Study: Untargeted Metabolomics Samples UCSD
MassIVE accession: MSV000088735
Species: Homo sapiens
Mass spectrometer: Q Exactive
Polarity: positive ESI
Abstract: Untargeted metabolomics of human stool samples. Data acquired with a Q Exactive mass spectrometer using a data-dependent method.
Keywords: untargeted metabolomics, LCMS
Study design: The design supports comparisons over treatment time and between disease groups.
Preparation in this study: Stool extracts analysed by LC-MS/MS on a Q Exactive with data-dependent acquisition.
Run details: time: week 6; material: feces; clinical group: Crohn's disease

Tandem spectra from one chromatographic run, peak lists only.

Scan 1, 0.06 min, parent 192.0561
87.092 / 5
107.960 / 7
123.965 / 4
149.014 / 11
151.029 / 100
152.032 / 3
153.028 / 15
167.024 / 10
169.040 / 60
171.038 / 10
179.036 / 9
192.056 / 4

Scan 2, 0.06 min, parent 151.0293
68.983 / 9
82.014 / 20
86.993 / 13
87.092 / 4
89.060 / 10
100.024 / 43
101.025 / 6
105.003 / 15
107.960 / 9
110.009 / 31
118.035 / 5
123.965 / 3
128.020 / 100
129.020 / 11
146.030 / 5
149.014 / 12
151.029 / 11

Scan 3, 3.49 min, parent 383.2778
51.948 / 6
52.014 / 6
70.066 / 8
84.081 / 6
91.891 / 11
125.890 / 7
147.117 / 7
193.889 / 7
220.133 / 11
225.947 / 6
244.299 / 8
260.089 / 14
261.097 / 9
298.202 / 6
380.397 / 7
383.277 / 100

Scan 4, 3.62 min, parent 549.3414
81.070 / 8
89.869 / 6
91.892 / 7
107.086 / 7
124.076 / 7
126.959 / 6
130.899 / 6
137.096 / 8
159.118 / 7
203.057 / 7
354.868 / 6
427.257 / 8
517.505 / 6
549.341 / 100

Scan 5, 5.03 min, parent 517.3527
57.065 / 5
69.070 / 6
89.933 / 5
90.084 / 6
90.977 / 14
91.891 / 13
145.907 / 5
148.132 / 8
161.133 / 6
180.990 / 7
235.884 / 6
294.021 / 6
320.365 / 6
332.758 / 7
338.830 / 6
449.257 / 9
517.352 / 100

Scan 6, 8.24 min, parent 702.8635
90.977 / 51
158.964 / 60
226.952 / 100
227.955 / 3
294.939 / 4
362.926 / 13

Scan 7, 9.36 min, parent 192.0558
59.050 / 5
87.044 / 4
87.092 / 3
107.960 / 14
110.009 / 8
123.965 / 15
128.020 / 20
129.020 / 4
135.044 / 4
141.971 / 6
149.014 / 8
149.997 / 4
151.029 / 100
151.950 / 6
153.027 / 12
167.024 / 11
169.040 / 54
170.006 / 10
170.974 / 6
171.038 / 7
177.020 / 3
179.036 / 9
192.056 / 5

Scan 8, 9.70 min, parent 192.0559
59.050 / 8
87.044 / 3
87.092 / 3
105.954 / 4
105.963 / 5
107.960 / 22
110.009 / 8
123.965 / 13
128.020 / 25
135.044 / 3
141.971 / 4
149.013 / 11
149.998 / 3
151.029 / 100
151.950 / 5
151.996 / 5
152.032 / 4
153.028 / 16
167.024 / 12
168.008 / 4
169.040 / 61
170.006 / 7
170.973 / 9
171.038 / 8
179.035 / 10
192.056 / 4
